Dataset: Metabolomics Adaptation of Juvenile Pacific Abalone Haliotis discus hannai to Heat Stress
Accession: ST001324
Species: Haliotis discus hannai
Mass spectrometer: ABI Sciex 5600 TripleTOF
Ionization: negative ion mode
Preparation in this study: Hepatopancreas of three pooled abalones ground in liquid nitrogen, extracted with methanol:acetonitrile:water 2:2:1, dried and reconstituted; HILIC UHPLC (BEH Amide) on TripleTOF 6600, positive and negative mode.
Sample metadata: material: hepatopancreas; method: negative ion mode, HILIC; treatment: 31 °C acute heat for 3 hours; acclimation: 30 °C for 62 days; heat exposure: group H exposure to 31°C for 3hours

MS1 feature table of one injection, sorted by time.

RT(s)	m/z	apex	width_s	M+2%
296	229.130	4.5e3	4	-
296	220.898	1.8e3	4	-
297	345.078	2.5e3	3	-
297	278.095	1.6e3	3	-
297	212.044	1.5e3	9	-
298	282.122	2.0e3	3	-
298	407.186	2.0e3	4	-
298	436.796	1.8e3	4	-
299	256.062	9.5e3	10	-
299	237.877	1.7e3	10	-
299	196.038	1.5e3	8	-
300	336.852	5.5e3	4	-
300	692.791	3.1e3	6	-
300	510.912	2.4e3	4	-
300	253.104	2.3e3	4	-
301	604.897	1.4e4	4	48
301	546.851	1.4e4	5	48
301	212.967	1.3e4	6	-
301	784.826	1.1e4	4	108
301	511.375	1.0e4	3	-
301	742.816	9.2e3	4	59
301	273.122	8.4e3	3	-
301	884.796	5.6e3	4	97
301	824.765	5.6e3	4	110
301	141.023	4.9e3	10	-
301	840.795	4.7e3	4	-
301	888.757	4.0e3	4	-
301	924.735	3.9e3	4	93
301	842.799	3.7e3	4	-
301	982.778	3.6e3	4	-
301	494.842	3.6e3	8	-
301	689.840	3.5e3	4	-
301	648.892	3.2e3	5	-
301	986.742	3.2e3	5	79
301	890.739	2.8e3	6	80
301	732.737	2.5e3	7	-
301	1082.749	2.4e3	3	-
301	830.712	2.4e3	8	-
301	1024.700	2.4e3	4	-
301	1022.716	2.3e3	5	-
301	594.819	2.2e3	6	-
301	1084.728	2.0e3	4	-
301	710.789	2.0e3	4	-
301	658.820	2.0e3	3	-
301	708.802	1.9e3	3	-
301	631.783	1.8e3	5	-
301	866.696	1.8e3	3	-
301	827.748	1.7e3	5	-
301	938.781	1.7e3	3	-
301	758.781	1.6e3	4	-
301	1080.756	1.6e3	3	-
301	670.733	1.6e3	6	-
301	768.706	1.6e3	6	-
301	579.173	1.6e3	3	-
301	1020.732	1.6e3	3	-
301	679.776	1.5e3	4	-
301	789.799	1.5e3	6	-
301	519.148	1.5e3	3	-
301	170.054	1.5e3	3	-
301	1120.702	1.4e3	4	-
301	650.887	1.4e3	4	-
301	644.833	1.4e4	4	48
301	530.819	1.0e4	6	-
301	628.801	9.8e3	6	-
301	690.823	8.5e3	4	-
301	728.775	8.3e3	6	-
301	726.785	7.3e3	4	-
301	630.789	7.1e3	6	-
301	256.978	5.3e3	3	-
301	730.754	4.5e3	6	-
301	632.765	4.2e3	7	-
301	828.734	4.1e3	4	-
301	922.748	2.8e3	4	-
301	928.703	2.8e3	6	-
301	429.293	2.1e3	15	-
301	634.752	2.1e3	6	-
301	830.728	2.1e3	6	-
301	684.771	2.0e3	6	-
301	661.792	1.9e3	4	-
301	611.811	1.8e3	4	-
301	214.966	1.8e3	5	-
301	572.889	1.8e3	5	-
301	659.808	1.8e3	3	-
301	782.753	1.7e3	5	-
301	612.795	1.6e3	3	-
301	594.812	1.5e3	9	-
301	766.721	1.5e3	6	-
301	162.955	1.4e3	8	-
302	160.956	1.5e4	8	-
302	432.836	1.3e4	7	38
302	196.935	1.1e4	9	-
302	396.858	5.7e3	7	-
302	488.806	2.8e3	7	-
302	586.787	2.7e3	6	-
302	472.774	2.4e3	8	-
302	570.755	2.1e3	7	-
302	668.737	2.0e3	6	-
302	734.715	1.8e3	6	-
302	832.703	1.7e3	6	-
302	496.821	1.7e3	3	-
302	633.757	1.5e3	2	-
303	238.871	1.4e4	9	-
303	116.965	1.1e4	11	-
303	298.876	6.2e3	9	-
303	292.842	5.0e3	9	-
303	374.790	3.9e3	7	-
303	390.824	3.6e3	8	-
303	338.832	2.1e3	9	-
303	72.973	1.9e3	11	-
303	279.097	1.8e3	3	-
303	300.875	1.6e3	9	-
303	138.027	1.5e3	10	-
303	149.052	6.3e3	9	-
303	198.915	4.7e3	10	-
303	369.269	3.3e3	18	-
303	154.922	3.2e3	12	-
304	220.897	2.6e3	7	-
304	219.109	2.1e3	4	-
305	451.351	1.1e4	11	5
305	239.071	2.5e3	7	-
305	102.061	2.4e3	4	-
305	220.900	2.0e3	7	-
305	405.134	1.9e3	3	-
305	163.069	1.9e3	7	-
305	456.280	1.8e3	3	-
305	611.443	2.6e3	3	-
305	168.041	2.4e3	3	-
305	339.157	1.9e3	3	-
305	115.093	1.6e3	3	-
306	557.360	1.2e4	3	-
306	325.130	5.2e3	5	-
308	320.082	7.7e3	3	-
308	312.055	2.2e3	3	-
308	189.097	1.5e4	3	-
308	145.068	5.5e3	3	-
308	243.030	4.6e3	4	-
308	362.100	4.2e3	5	-
308	272.095	3.8e3	3	-
308	309.134	1.5e3	3	-
309	256.099	1.5e4	3	-
309	273.159	8.3e3	5	-
309	316.123	5.9e3	4	-
309	396.146	3.1e3	13	24
309	286.074	2.6e3	4	-
309	360.127	2.6e3	3	-
309	160.069	1.5e3	5	-
310	294.171	1.5e4	4	2
310	175.070	8.2e3	4	-
310	576.373	5.8e3	13	10
310	193.081	5.2e3	4	-
310	284.058	4.7e3	7	-
310	290.111	1.7e3	5	-
311	259.026	2.0e3	4	-
311	569.274	1.9e3	4	-
311	386.249	1.7e3	16	-
312	165.049	1.6e4	5	-
312	167.030	9.1e3	3	-
312	96.964	2.0e3	3	-
312	168.990	1.8e3	3	-
312	154.025	8.8e3	3	-
312	663.310	2.1e3	4	-
312	101.065	2.0e3	34	-
313	490.228	3.9e3	3	-
313	286.202	2.4e3	9	-
313	256.062	1.9e3	16	-
313	161.053	1.7e3	18	-
314	282.124	7.1e3	4	-
314	135.036	1.5e3	8	-
315	363.159	2.6e3	4	-
315	241.023	2.6e3	3	-
315	438.183	2.0e3	14	-
315	291.134	1.7e3	3	-
315	245.056	5.5e3	3	-
315	530.156	2.0e3	4	-
315	881.399	1.9e3	5	15
315	821.374	1.7e3	5	-
316	275.102	3.1e3	6	-
316	884.373	1.8e3	8	-
316	946.397	1.8e3	5	20
318	769.287	3.0e3	3	-
318	214.076	1.1e4	4	-
318	360.089	5.0e3	3	-
318	145.021	4.2e3	5	-
318	584.250	1.6e3	4	-
319	280.020	6.7e3	5	-
319	516.356	1.6e3	22	-
320	264.055	1.6e4	5	5
320	339.148	1.0e4	4	-
320	205.093	5.0e3	4	-
321	152.046	5.8e3	3	-
321	330.139	3.7e3	3	-
321	157.131	1.9e3	31	-
322	272.058	2.5e3	4	-
322	410.152	1.7e3	5	-
322	172.034	1.6e3	6	-
322	609.202	3.4e3	4	-
322	503.223	2.0e3	4	-
323	196.039	1.1e4	3	-
323	60.996	3.6e3	27	-
323	228.066	3.2e3	4	-
323	456.153	2.4e3	3	-
323	475.183	1.4e3	4	-
324	63.966	1.1e4	3	-
324	560.378	1.0e4	3	-
324	491.181	9.8e3	4	-
324	478.293	7.0e3	3	-
324	830.341	6.3e3	3	-
324	930.399	5.3e3	3	17
324	464.167	4.9e3	3	-
324	434.156	2.2e3	4	-
324	494.290	2.0e3	21	-
324	461.167	1.8e3	3	-
324	190.026	1.8e3	5	-
324	564.224	1.6e3	3	-
325	476.188	1.1e4	4	-
325	122.981	5.8e3	5	-
325	191.065	4.5e3	6	-
325	145.069	4.4e3	8	-
325	79.961	4.1e3	5	-
325	119.981	2.9e3	4	-
325	209.077	2.5e3	6	-
325	551.157	2.0e3	6	-
325	290.112	1.9e3	3	-
325	153.989	1.8e3	3	-
325	163.032	1.7e3	6	-
325	130.057	7.9e3	4	-
325	243.147	7.9e3	6	-
325	144.073	2.7e3	6	-
325	229.130	2.7e3	7	-
325	87.012	2.0e3	5	-
325	216.072	1.6e3	4	-
325	342.220	1.5e3	6	-
326	370.253	1.0e4	14	-
326	432.268	9.5e3	5	-
326	506.224	8.6e3	3	-
326	515.354	8.6e3	22	-
326	225.172	6.4e3	26	-
326	116.041	5.2e3	3	-
326	356.237	4.5e3	6	-
326	483.344	4.3e3	6	-
326	815.293	4.2e3	3	-
326	487.330	3.7e3	25	-
326	327.244	3.6e3	6	-
326	445.152	3.5e3	2	-
326	279.112	2.8e3	3	-
326	385.155	2.2e3	9	-
326	293.191	1.8e3	23	-
326	287.139	1.6e3	4	-
326	213.171	1.6e3	5	-
326	502.351	1.6e3	18	-
326	215.114	1.6e3	6	-
326	230.063	1.5e3	3	-
327	245.046	1.6e4	2	-
327	492.147	5.7e3	3	-
327	449.201	4.8e3	5	-
327	265.068	4.5e3	3	-
327	336.076	3.9e3	4	-
327	182.041	3.0e3	3	-
328	187.106	5.5e3	3	-
328	547.253	3.8e3	3	-
329	511.154	5.2e3	5	-
329	128.039	2.7e3	9	-
329	593.164	1.9e3	3	-
329	276.022	3.6e3	6	-
329	210.048	2.7e3	6	-
329	398.024	1.8e3	5	-
330	195.054	8.7e3	3	-
330	588.865	4.9e3	6	-
330	374.060	4.8e3	4	-
330	522.044	4.0e3	4	-
330	440.036	3.7e3	5	-
330	522.890	3.3e3	7	-
330	358.028	3.3e3	4	-
330	292.054	2.7e3	4	-
330	882.817	2.4e3	5	-
330	456.067	2.4e3	5	-
330	562.038	1.8e3	4	-
330	470.176	1.7e3	2	-
330	664.944	1.5e3	4	-
331	845.009	1.5e4	3	-
331	143.003	1.3e4	5	-
331	638.982	1.2e4	5	-
331	540.940	1.2e4	6	-
331	557.979	1.2e4	3	-
331	556.972	1.1e4	6	-
331	546.003	7.9e3	3	-
331	721.996	7.7e3	3	-
331	651.970	7.2e3	3	-
331	618.982	6.8e3	3	-
331	692.976	6.7e3	3	-
331	569.963	6.7e3	3	-
331	810.926	6.7e3	4	-
331	733.983	6.5e3	3	-
331	1009.021	5.9e3	3	-
331	327.062	5.6e3	3	-
331	495.972	5.5e3	3	-
331	710.021	5.1e3	3	-
331	686.059	5.0e3	3	-
331	475.972	5.0e3	4	-
331	892.933	5.0e3	4	-
331	604.050	4.6e3	4	-
331	630.966	4.5e3	3	-
331	416.074	4.4e3	5	-
331	409.070	4.4e3	3	-
331	916.893	4.3e3	4	-
331	446.950	3.8e3	4	-
331	839.950	3.6e3	2	-
331	487.956	3.6e3	5	-
331	780.034	3.6e3	4	-
331	498.078	3.6e3	3	-
331	671.971	3.5e3	3	-
331	548.958	3.4e3	3	-
331	642.947	3.2e3	3	-
331	998.905	3.2e3	4	-
331	716.939	3.1e3	3	-
331	682.973	3.1e3	5	-
331	507.955	3.0e3	3	-
331	580.085	3.0e3	3	-
331	435.973	2.9e3	6	-
331	675.935	2.9e3	3	-
331	252.059	2.9e3	5	-
331	83.015	2.9e3	5	-
331	768.063	2.5e3	3	-
331	764.980	2.5e3	5	-
331	851.933	2.4e3	3	-
331	538.076	2.4e3	4	-
331	517.482	2.4e3	3	-
331	611.471	2.3e3	3	-
331	850.917	2.3e3	3	-
331	593.927	2.3e3	3	-
331	644.047	2.0e3	4	-
331	560.936	1.8e3	5	-
331	792.029	1.7e3	3	-
331	1022.869	1.7e3	4	-
331	726.053	1.6e3	4	-
331	863.914	1.6e3	3	-
331	986.062	1.6e3	3	-
331	552.922	1.5e3	4	-
331	578.483	1.4e3	3	-
331	622.948	1.5e4	5	-
331	903.057	1.4e4	3	-
331	704.955	1.3e4	4	-
331	786.965	1.3e4	4	-
331	868.973	1.1e4	3	-
331	587.005	1.1e4	3	-
331	927.017	1.1e4	3	-
331	639.989	1.0e4	3	-
331	720.988	1.0e4	4	-
331	628.007	9.6e3	3	-
331	802.997	9.0e3	3	-
331	659.013	8.9e3	3	-
331	565.999	8.6e3	3	-
331	861.041	8.4e3	3	-
331	728.918	8.2e3	4	-
331	950.980	7.9e3	3	-
331	715.076	7.6e3	3	-
331	885.004	7.5e3	3	-
331	610.967	7.2e3	4	-
331	648.006	7.2e3	3	-
331	646.912	7.0e3	6	-
331	669.010	6.7e3	3	-
331	662.942	6.3e3	5	-
331	744.953	5.7e3	4	-
331	745.958	5.6e3	3	-
331	504.997	5.5e3	3	-
331	528.961	5.4e3	3	-
331	483.990	5.3e3	3	-
331	826.958	5.1e3	4	-
331	536.976	4.6e3	4	-
331	511.375	4.6e3	8	-
331	663.951	4.4e3	4	-
331	908.969	4.4e3	3	-
331	140.594	4.3e3	3	-
331	589.963	4.1e3	4	-
331	334.068	4.0e3	5	-
331	172.966	3.7e3	3	-
331	127.007	3.7e3	5	-
331	499.936	3.6e3	5	-
331	834.891	3.4e3	4	-
331	673.060	3.2e3	3	-
331	974.937	3.2e3	3	-
331	1032.987	3.2e3	3	-
331	182.998	3.1e3	4	-
331	846.987	2.9e3	5	-
331	634.931	2.9e3	4	-
331	683.948	2.8e3	3	-
331	587.506	2.7e3	3	-
331	601.941	2.6e3	4	-
331	413.963	2.6e3	4	-
331	513.013	2.6e3	3	-
331	652.468	2.4e3	3	-
331	60.020	2.3e3	193	-
331	600.967	2.3e3	5	-
331	442.987	2.3e3	3	-
331	693.476	2.2e3	3	-
331	870.954	2.2e3	4	-
331	1056.954	2.2e3	4	-
331	1114.991	2.1e3	3	-
331	777.940	2.1e3	3	-
331	454.968	2.1e3	5	-
